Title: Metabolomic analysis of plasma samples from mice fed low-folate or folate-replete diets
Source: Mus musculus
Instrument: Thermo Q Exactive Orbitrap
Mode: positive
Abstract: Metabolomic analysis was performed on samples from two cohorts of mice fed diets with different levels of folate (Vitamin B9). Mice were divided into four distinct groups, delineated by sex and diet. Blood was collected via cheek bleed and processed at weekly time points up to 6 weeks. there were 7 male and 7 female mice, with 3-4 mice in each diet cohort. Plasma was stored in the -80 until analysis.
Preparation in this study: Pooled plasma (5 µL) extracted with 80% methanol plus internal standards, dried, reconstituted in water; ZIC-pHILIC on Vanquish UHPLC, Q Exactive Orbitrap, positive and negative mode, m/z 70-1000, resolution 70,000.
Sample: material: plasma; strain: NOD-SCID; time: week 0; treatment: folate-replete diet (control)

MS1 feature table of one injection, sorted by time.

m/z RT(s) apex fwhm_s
150.027 983 1.6e5 328
135.106 983 1.3e5 76
212.178 983 1.0e5 12
212.081 983 9.7e4 29
172.153 983 8.8e4 104
226.180 983 8.5e4 113
277.199 984 1.0e5 82
352.909 984 9.8e4 62
115.075 984 9.7e4 95
214.099 985 3.0e5 144
230.140 985 2.8e5 311
82.014 985 8.1e4 115
175.090 985 8.1e4 54
378.901 985 7.7e4 35
125.071 988 6.2e5 305
396.916 988 1.6e5 164
194.118 989 2.4e5 173
274.932 989 1.4e5 114
311.945 989 1.3e5 149
233.968 989 9.8e4 139
135.107 990 1.4e5 77
172.116 990 1.4e5 186
192.131 990 8.1e4 34
212.106 991 2.7e5 109
173.117 994 1.0e5 134
382.876 996 1.4e5 195
257.149 996 1.2e5 131
251.047 996 1.0e5 5
208.155 996 8.4e4 50
151.112 996 8.1e4 50
154.044 997 9.2e4 68
434.334 997 8.6e4 25
161.096 997 7.4e4 7
217.107 999 1.1e5 197
235.913 999 9.8e4 117
189.113 1001 1.1e5 174
352.921 1004 9.8e4 159
173.137 1004 8.9e4 126
304.899 1005 1.4e5 191
135.096 1006 1.6e5 85
199.169 1006 1.1e5 74
151.097 1006 8.0e4 36
158.118 1006 7.3e4 27
331.002 1006 7.3e4 7
212.087 1007 2.5e5 97
351.937 1007 1.4e5 150
135.097 1007 1.2e5 17
219.195 1007 8.1e4 28
400.244 1008 1.4e5 245
212.109 1008 1.3e5 102
276.196 1010 3.5e5 209
193.095 1010 2.6e5 109
212.014 1010 1.2e5 81
438.841 1010 8.5e4 31
74.096 1013 9.2e4 124
378.901 1013 8.1e4 25
178.123 1013 7.8e4 29
121.028 1013 7.7e4 42
278.903 1014 1.2e5 131
781.713 1014 1.1e5 5
209.069 1014 8.6e4 74
109.101 1016 1.8e5 138
452.880 1016 1.1e5 150
97.040 1016 8.1e4 59
241.155 1018 1.3e5 139
420.332 1018 9.3e4 7
136.076 1018 9.1e4 63
150.121 1018 7.9e4 58
327.008 1019 2.4e5 364
313.176 1019 1.4e5 248
274.944 1019 1.1e5 125
161.096 1020 7.8e4 12
119.090 1022 7.3e4 28
168.138 1023 1.9e5 152
168.069 1024 2.1e5 140
218.936 1024 8.6e4 73
151.112 1024 8.3e4 23
406.202 1027 9.9e4 56
96.957 1027 9.3e4 177
80.049 1028 8.5e4 81
142.948 1028 8.3e4 63
239.139 1029 4.4e5 199
164.067 1029 8.3e4 42
674.230 1030 7.8e4 7
244.933 1031 1.1e5 99
194.085 1034 3.1e5 139
213.094 1034 2.0e5 161
186.124 1034 1.2e5 149
198.001 1034 1.2e5 165
146.980 1035 5.2e5 328
118.094 1035 1.2e5 372
154.044 1035 9.4e4 48
434.334 1035 7.7e4 38
120.024 1035 7.5e4 17
378.900 1035 7.3e4 13
113.071 1036 9.8e4 163
212.011 1036 9.7e4 22
297.960 1036 9.7e4 71
97.040 1036 7.8e4 13
374.903 1037 2.4e5 69
